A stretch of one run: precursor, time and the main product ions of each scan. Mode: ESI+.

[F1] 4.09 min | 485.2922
412.286 [100]
337.252 [66]
413.271 [62]
466.313 [62]
485.288 [57]
470.284 [53]
319.243 [41]
430.293 [41]
338.254 [32]
448.301 [30]
198.110 [26]
414.268 [24]
158.081 [22]
145.096 [22]
227.145 [22]
467.322 [22]
483.259 [20]
241.159 [20]
209.131 [20]
213.163 [20]
227.180 [20]
241.193 [19]

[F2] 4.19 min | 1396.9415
466.318 [100]
931.623 [77]
430.295 [53]
448.306 [43]
932.628 [39]
412.284 [30]
467.320 [29]
449.308 [18]
431.296 [14]
933.628 [13]
468.332 [8]
413.285 [8]
337.253 [8]
934.633 [6]
1396.927 [6]
432.302 [5]
227.142 [4]
450.313 [2]

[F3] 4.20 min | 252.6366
251.122 [100]
224.144 [36]
222.142 [23]
138.064 [22]
177.110 [21]
219.098 [20]
115.965 [20]
149.060 [19]
244.125 [19]
250.155 [19]
206.107 [18]
238.170 [17]
237.157 [16]
109.098 [14]
235.158 [13]

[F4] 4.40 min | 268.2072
268.205 [100]
266.192 [52]
239.165 [20]
225.145 [13]
227.060 [13]
238.158 [12]
224.142 [10]
240.085 [9]
202.129 [9]
234.153 [8]
253.210 [8]
210.140 [7]
207.144 [7]
211.136 [7]
195.107 [6]
196.104 [6]
233.036 [6]
222.125 [6]
251.165 [5]
170.999 [5]
208.109 [5]
213.091 [5]

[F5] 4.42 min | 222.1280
222.128 [100]
207.106 [22]
206.095 [17]
122.057 [12]
149.025 [12]
190.997 [12]
110.976 [9]
209.014 [9]
130.045 [8]
134.945 [8]
131.891 [8]
179.073 [8]
213.167 [8]
137.961 [7]
194.097 [7]
129.059 [6]
157.102 [6]
178.073 [6]
207.031 [5]

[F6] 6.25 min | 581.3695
581.363 [100]
243.126 [6]
569.742 [6]
82.918 [6]
385.066 [6]
536.232 [6]
243.170 [6]
115.099 [5]
145.013 [5]
297.212 [5]

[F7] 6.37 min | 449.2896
449.288 [100]
215.095 [7]
324.240 [6]
377.188 [5]

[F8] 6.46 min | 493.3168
493.314 [100]
287.142 [6]
381.185 [6]
240.063 [5]
156.076 [5]
284.933 [5]
246.085 [4]
200.104 [4]
382.186 [3]
450.326 [3]
171.081 [3]

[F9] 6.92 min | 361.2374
361.235 [100]
319.229 [5]

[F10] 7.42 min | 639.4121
639.408 [100]
225.061 [7]
230.112 [6]
477.251 [5]

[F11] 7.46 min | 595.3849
595.383 [100]
509.262 [5]
149.135 [4]
305.206 [3]
289.927 [3]
293.875 [3]
344.791 [3]
406.445 [3]
227.196 [3]
230.110 [3]
343.200 [3]
301.150 [2]
303.151 [2]

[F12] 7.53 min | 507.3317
507.331 [100]
421.220 [8]
171.064 [6]
142.059 [5]
243.125 [5]
186.110 [4]
435.232 [4]
381.186 [4]
449.866 [4]
317.182 [3]
200.099 [3]
202.017 [3]
111.046 [3]
156.072 [3]
422.215 [3]
505.414 [3]
155.067 [3]
227.200 [3]
505.331 [2]

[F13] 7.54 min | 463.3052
463.301 [100]
337.162 [10]
219.094 [9]
350.691 [8]
182.004 [8]
111.049 [7]
181.081 [7]
206.994 [7]
461.285 [7]
378.198 [5]
205.090 [5]
156.079 [5]

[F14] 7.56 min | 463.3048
463.305 [100]
219.096 [13]
337.158 [12]
134.097 [9]
188.104 [7]
452.071 [7]
280.073 [6]
244.972 [6]
377.194 [5]

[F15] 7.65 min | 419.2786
419.278 [100]
250.141 [5]
155.067 [5]
293.132 [4]
331.217 [4]
377.199 [4]

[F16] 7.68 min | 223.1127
223.112 [100]
180.093 [37]
179.084 [25]
165.068 [18]
208.087 [12]
178.079 [12]
200.095 [10]
221.096 [10]
209.119 [9]
179.122 [9]
192.069 [8]
194.100 [8]
166.074 [7]
209.092 [7]
205.095 [6]
207.079 [6]
167.080 [5]

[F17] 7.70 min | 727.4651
727.458 [100]
637.647 [4]
419.176 [2]

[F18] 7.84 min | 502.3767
485.348 [100]
359.206 [57]
121.066 [41]
486.353 [39]
502.375 [30]
165.088 [21]
487.347 [21]
247.208 [19]
147.081 [18]
360.219 [17]
113.952 [17]
248.207 [16]
290.049 [16]
434.498 [16]
239.134 [15]
120.858 [15]
433.196 [15]
286.958 [14]
113.064 [14]
439.187 [14]
261.122 [13]
421.204 [13]

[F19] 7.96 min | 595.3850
595.381 [100]
331.224 [12]
325.228 [9]
142.049 [6]
262.251 [6]
294.180 [5]
332.222 [5]

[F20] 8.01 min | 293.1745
293.174 [100]
259.202 [7]
181.046 [7]
273.045 [7]
291.229 [6]
161.133 [6]
235.134 [5]
251.742 [5]
159.050 [5]
107.093 [5]
105.069 [5]
131.084 [5]
99.041 [4]
121.107 [4]

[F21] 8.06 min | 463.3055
463.303 [100]
337.161 [8]
293.163 [6]
153.090 [6]
156.073 [6]
142.063 [5]
411.213 [4]
127.042 [4]

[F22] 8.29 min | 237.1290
237.128 [100]
179.085 [46]
222.102 [37]
208.112 [19]
195.103 [18]
209.119 [17]
165.070 [16]
166.079 [16]
194.101 [14]
210.127 [10]
196.108 [9]
221.097 [9]
208.092 [9]
193.104 [8]
178.076 [8]
197.118 [7]
181.092 [7]
223.140 [6]
203.091 [6]
189.034 [6]
51.009 [6]
179.120 [6]

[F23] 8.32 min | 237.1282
179.086 [100]
237.127 [79]
194.104 [38]
222.105 [31]
195.103 [28]
223.137 [27]
208.087 [25]
209.120 [22]
208.109 [19]
166.078 [16]
181.089 [14]
180.088 [14]
210.131 [14]
207.079 [13]
235.117 [13]
207.121 [12]
178.080 [10]
221.095 [9]
150.937 [9]
195.078 [8]
224.139 [8]
182.099 [8]

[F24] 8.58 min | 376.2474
376.247 [100]
374.250 [16]
374.370 [13]
333.188 [8]
329.202 [8]
356.300 [8]
333.225 [7]
264.124 [6]
335.242 [6]
374.287 [5]

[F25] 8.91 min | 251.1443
251.143 [100]
208.113 [23]
209.120 [18]
194.102 [17]
236.122 [17]
235.111 [15]
222.105 [14]
181.091 [13]
179.087 [11]
166.078 [10]
191.083 [9]
195.109 [9]
209.099 [9]
195.084 [9]
221.095 [9]
223.130 [9]
224.116 [9]
136.064 [8]
180.090 [7]
193.102 [7]
130.988 [7]
221.123 [7]

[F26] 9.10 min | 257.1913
257.189 [100]
145.101 [34]
255.213 [22]
169.100 [18]
157.099 [17]
161.096 [17]
187.150 [17]
175.110 [15]
202.127 [14]
159.115 [14]
189.164 [13]
201.159 [13]
183.115 [13]
131.087 [11]
175.148 [10]
171.115 [9]
216.096 [9]
173.098 [9]
173.132 [9]
195.112 [9]
216.123 [9]
143.083 [9]

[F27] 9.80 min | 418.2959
418.292 [100]
227.128 [94]
153.054 [90]
416.414 [72]
377.249 [69]
416.270 [68]
416.331 [61]
171.070 [60]
228.134 [59]
331.154 [54]
375.192 [50]
379.195 [39]

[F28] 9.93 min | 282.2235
282.221 [100]
134.098 [71]
211.137 [23]
159.118 [21]
155.087 [19]
145.104 [18]
170.102 [17]
199.147 [16]
280.172 [16]
210.126 [15]
135.102 [15]
133.104 [14]
195.101 [13]
280.204 [13]
265.167 [12]
169.099 [12]
227.179 [12]
196.116 [11]
172.110 [11]
153.067 [11]
209.117 [11]
200.149 [11]

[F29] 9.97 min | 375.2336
182.097 [100]
373.262 [33]
375.232 [29]
105.069 [28]
373.222 [24]
145.102 [16]
252.068 [16]
228.106 [16]
359.236 [15]
342.664 [15]
274.161 [14]
373.184 [14]
337.214 [13]
373.317 [13]
180.081 [12]
196.113 [11]
337.268 [11]
372.353 [10]

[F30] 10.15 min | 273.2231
273.221 [100]
119.087 [23]
145.100 [21]
173.093 [15]
201.161 [13]
187.110 [13]
171.116 [12]
174.109 [12]
149.132 [11]
271.148 [11]
161.095 [11]
133.102 [10]
261.150 [10]
257.130 [10]
117.070 [10]
230.111 [9]
146.104 [9]
175.113 [8]
271.240 [8]
157.102 [8]
159.120 [8]
258.136 [8]

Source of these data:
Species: Cyanobacteria
Mass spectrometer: maXis
Study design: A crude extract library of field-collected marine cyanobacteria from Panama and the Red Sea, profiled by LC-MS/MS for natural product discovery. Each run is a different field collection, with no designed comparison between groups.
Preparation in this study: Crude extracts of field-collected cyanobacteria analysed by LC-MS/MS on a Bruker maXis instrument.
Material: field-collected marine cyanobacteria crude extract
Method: maXis LC-MS/MS
Project: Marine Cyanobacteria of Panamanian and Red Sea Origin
